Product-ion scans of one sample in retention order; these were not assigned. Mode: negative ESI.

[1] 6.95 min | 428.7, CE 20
428.9:100 408.9:43 388.9:39 368.9:38 305.0:38 349.0:22 325.0:16 301.0:15 329.0:14 341.0:13 303.0:12 345.0:12 323.0:11 361.0:10 309.0:9 284.9:7 343.0:6 265.0:6

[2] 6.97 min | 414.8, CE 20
414.9:100 394.9:40 335.0:28 355.0:27 374.9:20 311.0:20 327.0:13 315.0:10 291.0:9 329.0:9 251.0:7 307.0:6 319.0:6 331.0:6 299.0:5 271.0:5 309.1:4 347.0:4

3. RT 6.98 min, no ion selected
565.7:100 521.6:43

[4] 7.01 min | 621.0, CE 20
620.9:100 600.9:36 580.9:34 397.0:33 456.9:29 392.9:24 417.0:24 560.9:22 520.9:21 538.9:19 477.0:18 353.0:18 327.1:17 540.9:17 343.0:16 532.9:15 480.9:14 496.9:14

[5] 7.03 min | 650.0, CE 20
649.9:100 509.9:47 609.8:45 589.9:44 398.0:30 569.9:29 505.9:27 339.0:25 629.9:24 606.0:23 425.9:23 446.0:23 413.9:22 489.9:22 466.0:20 529.9:20 503.9:20 333.1:19

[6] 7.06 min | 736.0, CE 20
715.9:100 330.2:98 285.2:95 495.1:70 286.2:52 411.0:45 445.9:45 696.0:45 423.8:43 231.2:40 322.0:40 464.0:38 477.1:38 449.8:35 476.0:35 656.1:30 736.3:30 298.2:27

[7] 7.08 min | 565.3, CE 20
565.3:100 381.0:20 357.0:16 401.0:15 347.2:13 524.9:12 441.0:11 504.9:11 341.0:10 535.4:10 544.9:9 464.9:8 484.9:8 396.9:7 404.9:6 300.9:6 333.0:6 419.0:6

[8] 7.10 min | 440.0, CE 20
440.0:100 419.9:29 379.9:21 399.9:21 421.9:18 319.9:14 302.1:13 267.2:11 340.0:11 353.8:10 156.2:9 393.8:9 183.1:8 172.1:7 356.0:7 412.0:6 359.9:6 391.9:5

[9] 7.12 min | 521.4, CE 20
317.1:100 460.9:63 440.9:49 500.9:48 521.2:47 480.9:45 352.9:43 319.0:39 377.0:35 381.0:35 359.1:34 345.0:32 329.0:31 414.9:29 307.0:28 475.2:28 373.1:26 394.9:25

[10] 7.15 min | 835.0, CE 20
834.8:100 814.8:60 630.9:51 714.8:43 401.0:41 570.9:40 626.8:40 734.8:39 774.8:38 628.9:38 466.9:37 590.9:34 668.8:34 670.9:34 319.0:33 322.9:32 607.0:32 674.9:31

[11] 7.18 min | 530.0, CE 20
529.9:100 509.9:80 469.9:76 385.9:46 489.9:45 406.0:42 365.9:40 340.0:35 409.9:31 530.2:30 358.0:27 325.9:26 468.0:26 346.0:25 430.8:23 385.0:20 466.2:20 484.2:20

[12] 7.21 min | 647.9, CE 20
647.9:100 312.3:55 607.9:41 312.5:39 475.2:39 527.9:33 463.9:26 474.2:26 567.9:24 423.9:24 627.9:24 384.0:21 438.9:17 408.9:16 501.9:16 382.9:15 398.9:15 400.0:15

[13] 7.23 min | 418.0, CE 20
418.0:100 357.9:21 397.9:19 181.0:17 338.0:9 399.8:9 314.1:8 274.0:8 378.0:7 353.8:6 254.0:6 330.0:6 318.0:6 250.1:6 303.9:5 348.1:5 371.9:5 245.0:4

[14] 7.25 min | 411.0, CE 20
410.9:100 390.9:39 351.0:25 370.9:23 307.0:18 330.9:15 311.0:15 322.9:13 365.0:8 309.0:7 327.0:6 287.0:6 173.2:6 392.9:5 267.0:5 259.0:5 353.1:5 366.9:5

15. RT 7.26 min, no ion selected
789.7:100

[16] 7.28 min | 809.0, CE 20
808.9:100 788.8:89 552.0:87 562.8:87 602.8:84 379.0:68 545.0:66 421.8:63 708.9:63 415.0:61 768.8:61 301.1:58 373.0:58 524.9:58 534.9:58 644.9:58 438.9:55 455.0:55

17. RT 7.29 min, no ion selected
561.9:100 576.8:44 789.2:22

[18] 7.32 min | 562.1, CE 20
561.9:100 521.9:58 501.9:57 305.0:52 481.9:36 415.9:34 541.9:31 382.0:30 461.9:29 358.0:24 397.9:23 417.9:23 377.9:22 330.0:21 358.5:19 442.1:19 314.0:18 316.1:18

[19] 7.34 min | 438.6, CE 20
438.9:100 379.0:35 418.9:35 358.9:26 398.9:25 335.0:17 354.9:17 352.8:15 303.2:14 319.0:12 371.0:11 315.0:10 328.9:10 351.0:10 372.9:10 374.9:9 394.9:9 338.9:7

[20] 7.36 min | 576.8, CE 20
576.9:100 556.9:49 516.9:44 412.8:43 496.9:36 392.9:30 476.9:26 432.9:24 452.9:23 370.9:22 436.9:22 456.9:20 366.9:20 372.9:19 404.9:18 391.0:17 472.9:17 329.0:16

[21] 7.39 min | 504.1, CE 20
503.9:100 483.9:42 443.9:37 424.0:25 463.9:20 340.0:19 419.9:18 356.0:18 359.9:15 367.0:15 379.9:13 200.1:12 404.0:12 400.0:12 357.9:12 485.9:11 375.9:11 319.9:10

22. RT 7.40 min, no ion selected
469.2:100 408.2:33

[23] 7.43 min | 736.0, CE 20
735.9:100 570.0:73 388.0:65 715.8:58 551.9:56 398.9:51 519.8:44 353.1:40 443.9:36 378.9:35 491.9:35 527.9:33 695.8:33 611.9:31 655.9:31 315.0:29 341.0:29 568.9:29

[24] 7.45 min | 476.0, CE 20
475.9:100 172.1:79 476.2:63 415.9:61 376.0:55 455.9:51 219.1:46 395.9:40 435.9:31 389.9:30 215.1:28 336.0:26 372.0:24 303.0:24 356.0:22 326.0:21 368.0:21 457.9:21

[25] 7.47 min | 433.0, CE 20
214.2:100 172.1:85 432.9:62 412.9:38 373.0:31 353.0:27 392.9:20 329.0:18 307.0:17 309.0:16 288.9:12 325.0:12 433.2:9 156.1:8 405.3:8 333.0:8 313.0:7 327.0:7

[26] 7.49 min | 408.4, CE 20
389.0:100 328.9:95 368.9:94 305.0:73 349.1:53 369.2:46 340.9:42 301.0:41 322.9:41 342.9:27 350.9:26 408.2:26 305.4:25 368.0:22 254.9:22 233.0:21 324.9:18 303.0:18

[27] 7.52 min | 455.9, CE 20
455.9:100 395.9:54 415.9:40 375.9:35 311.9:27 435.9:22 456.2:22 356.0:19 353.8:18 331.9:17 323.0:14 350.1:10 364.1:10 219.1:10 347.9:10 199.0:9 328.0:8 119.0:8

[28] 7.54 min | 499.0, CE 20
498.9:100 354.9:65 458.9:60 418.9:57 335.0:53 479.0:47 315.0:33 438.9:31 325.1:29 331.0:29 399.0:26 374.9:26 434.8:23 395.0:22 379.0:21 333.0:20 480.9:20 371.0:19

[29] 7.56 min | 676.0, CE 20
675.9:100 596.0:50 575.8:37 401.0:35 615.9:35 508.0:33 635.9:33 515.9:30 511.9:26 676.1:26 431.9:25 555.9:25 655.8:25 488.9:24 417.9:24 491.9:23 356.0:23 360.0:23

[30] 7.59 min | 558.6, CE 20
558.9:100 538.9:38 434.9:33 355.0:31 392.9:24 335.0:23 325.0:23 541.0:22 349.0:22 478.9:22 499.1:21 512.7:20 322.9:19 390.9:19 331.0:19 374.9:18 414.9:17 459.0:17

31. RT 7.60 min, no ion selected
987.0:100

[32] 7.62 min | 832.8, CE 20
832.8:100 708.9:57 712.9:42 355.0:38 463.0:38 446.9:37 812.8:36 305.0:33 552.9:32 772.4:32 503.0:30 510.9:30 373.1:29 548.9:28 648.9:28 336.9:27 436.9:25 664.8:24

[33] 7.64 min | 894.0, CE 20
630.0:100 773.9:100 873.9:83 476.0:76 673.0:67 669.9:64 714.2:57 490.0:50 499.0:50 599.8:48 833.8:48 506.0:45 433.0:43 643.9:43 557.0:38 372.0:36 694.0:36 670.8:33

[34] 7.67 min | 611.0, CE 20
610.9:100 570.9:49 550.9:42 407.0:31 590.9:30 446.9:25 490.9:23 510.9:23 347.0:22 530.9:19 426.9:18 358.9:17 422.9:17 482.9:15 402.9:14 450.9:14 470.9:14 336.9:13

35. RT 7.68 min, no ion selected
559.2:100

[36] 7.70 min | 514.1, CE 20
513.9:100 237.0:85 413.9:56 350.0:47 310.0:43 453.8:40 493.9:38 370.0:34 217.0:32 330.0:25 390.0:22 473.9:22 486.0:19 376.0:18 371.9:17 319.0:16 431.9:15 340.9:14

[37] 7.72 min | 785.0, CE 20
784.8:100 744.8:50 764.8:41 520.9:33 540.9:26 560.9:26 640.8:26 492.9:26 604.8:26 330.9:25 600.8:25 374.8:21 620.9:21 664.8:21 358.9:20 464.9:20 512.9:20 453.0:18

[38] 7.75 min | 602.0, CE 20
601.9:100 561.9:52 521.9:43 541.9:39 378.0:34 457.9:34 581.9:32 501.9:28 417.9:28 325.0:27 398.0:27 481.9:24 305.0:19 437.9:19 326.1:17 391.8:17 557.9:17 349.0:16

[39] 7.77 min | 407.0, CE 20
406.9:100 366.9:37 386.9:33 347.0:24 327.0:15 323.1:11 307.0:11 177.0:8 303.0:8 292.9:8 319.0:8 342.9:8 389.0:7 275.0:7 361.0:7 243.0:7 339.0:6 283.0:5

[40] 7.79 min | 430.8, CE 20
430.9:100 390.9:51 410.9:42 307.0:31 371.0:30 351.0:29 412.8:23 327.0:21 367.0:19 331.0:17 323.0:12 317.0:10 342.9:10 299.0:10 303.0:10 310.9:9 267.0:9 247.0:8

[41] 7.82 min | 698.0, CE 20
697.9:100 677.9:47 577.8:42 473.9:42 597.9:41 657.9:41 617.9:39 637.9:39 335.1:36 159.1:35 494.1:34 392.0:29 363.1:28 453.9:25 513.8:23 574.0:23 316.9:23 340.9:22

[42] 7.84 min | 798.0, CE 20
593.9:100 549.9:82 565.9:73 633.9:67 737.9:58 624.9:53 309.0:49 460.9:49 511.0:47 528.8:47 605.9:47 513.9:44 524.8:42 597.9:42 320.0:40 351.8:40 458.0:40 463.0:38

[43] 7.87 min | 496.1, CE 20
352.3:100 495.9:63 219.0:25 199.0:23 415.9:21 455.9:21 371.9:18 496.4:17 304.1:14 332.0:14 475.9:14 391.9:12 435.9:12 395.9:11 427.9:10 431.9:10 348.0:10 323.2:10

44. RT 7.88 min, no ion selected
519.8:100 466.6:40 538.4:33 499.0:27 428.5:13

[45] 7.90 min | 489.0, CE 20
488.9:100 468.9:54 428.9:45 388.9:33 448.9:28 408.9:27 345.0:27 325.0:20 404.9:19 337.0:17 369.0:15 364.9:14 356.9:14 283.1:14 400.9:13 348.9:12 385.0:12 309.0:10

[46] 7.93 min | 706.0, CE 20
705.9:100 368.9:31 605.9:31 482.0:30 685.9:30 501.9:22 428.9:22 625.9:20 341.0:19 418.0:18 442.0:18 388.9:18 565.9:17 521.9:17 462.0:17 328.9:15 343.1:15 457.9:15

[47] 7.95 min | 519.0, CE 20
518.9:100 335.0:55 458.9:49 354.9:44 498.9:43 314.9:38 473.2:37 394.9:31 478.9:31 382.9:31 418.9:28 377.0:24 375.0:23 359.0:21 438.9:20 330.9:18 379.0:17 501.1:16

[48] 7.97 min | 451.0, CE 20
450.9:100 307.0:52 390.9:41 410.9:36 327.0:36 371.0:26 430.9:20 331.0:19 405.2:18 350.9:15 363.0:14 347.0:14 310.9:12 343.0:12 451.3:11 303.0:10 345.0:9 366.9:9

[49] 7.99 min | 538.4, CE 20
518.9:100 325.0:79 415.0:76 478.9:71 450.9:58 498.9:57 351.0:52 367.0:51 497.9:48 327.0:47 331.1:46 458.9:46 452.9:43 332.6:42 344.9:40 323.0:38 517.9:37 141.1:36

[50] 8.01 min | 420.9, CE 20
420.9:100 341.0:37 352.9:36 380.9:34 360.9:30 400.9:28 317.0:18 320.9:16 337.0:12 187.0:10 315.0:10 343.0:9 313.0:9 374.8:8 333.0:7 301.0:5 393.0:5 311.0:5

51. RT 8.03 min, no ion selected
922.0:100 455.6:75

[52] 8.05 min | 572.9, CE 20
572.9:100 428.9:37 492.9:29 552.9:27 389.0:24 512.9:23 472.9:21 305.0:17 353.0:16 453.0:16 343.0:16 325.0:15 408.9:15 448.9:15 363.0:14 323.0:14 349.2:13 532.9:13

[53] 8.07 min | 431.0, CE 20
430.9:100 390.9:52 410.9:42 307.0:31 351.0:27 412.8:27 327.0:27 371.0:24 343.0:17 346.9:16 331.0:15 267.0:15 303.0:12 322.9:9 344.9:9 287.0:9 310.9:8 299.0:8

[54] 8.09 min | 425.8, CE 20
426.0:100 405.9:31 365.9:19 385.9:16 169.0:15 326.0:14 318.1:10 346.0:9 348.0:9 320.0:8 316.0:8 322.0:7 408.0:7 297.9:6 300.0:6 302.0:6 166.0:5 305.9:5

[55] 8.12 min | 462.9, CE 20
462.9:100 442.9:56 422.9:43 402.9:38 299.0:34 338.9:34 359.0:30 319.0:28 343.0:26 382.9:22 379.0:19 363.0:18 357.0:17 354.9:13 316.9:12 257.0:10 279.0:10 335.0:10

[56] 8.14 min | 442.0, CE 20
441.9:100 381.9:27 401.9:25 421.9:20 318.0:19 298.0:18 342.0:13 357.9:12 306.0:11 361.9:11 315.0:11 165.1:10 185.1:9 371.9:8 163.1:6 314.0:6 321.9:6 355.9:6

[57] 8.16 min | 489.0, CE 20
488.9:100 428.9:37 409.0:35 468.9:31 448.9:29 345.0:26 388.9:23 299.0:20 325.0:20 301.0:18 305.0:17 365.0:17 341.0:16 361.0:15 402.9:15 236.9:15 283.1:15 321.0:15

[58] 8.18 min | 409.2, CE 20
408.9:100 305.0:39 368.9:34 349.0:26 388.9:25 328.9:15 309.0:13 341.0:11 265.0:9 301.0:9 323.0:9 325.0:8 303.0:8 221.0:6 391.0:6 285.0:5 245.0:5 343.0:5

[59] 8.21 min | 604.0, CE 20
603.9:100 543.9:41 460.0:35 583.9:34 399.9:30 376.0:27 326.9:23 172.2:23 435.9:23 372.0:20 308.0:19 503.9:19 416.1:18 483.9:18 307.0:18 497.9:17 523.9:17 563.9:16

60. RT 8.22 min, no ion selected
405.5:100 743.0:100

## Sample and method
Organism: Mus musculus
MS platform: ABI Sciex 5500 QTrap
Time: embryonic day 18.5
Genotype: wild type
Material: embryonic eye lens
Method: precursor scan 283, negative mode, C18
Sample: sample source: Eye lens tissue; chromatography: Reversed phase; Thermo Accucore C18 (100 x 4.6mm, 2um)
Dataset: Deficiency in glutathione peroxidase 4 (GPX4) results in abnormal lens development and newborn cataract
Repository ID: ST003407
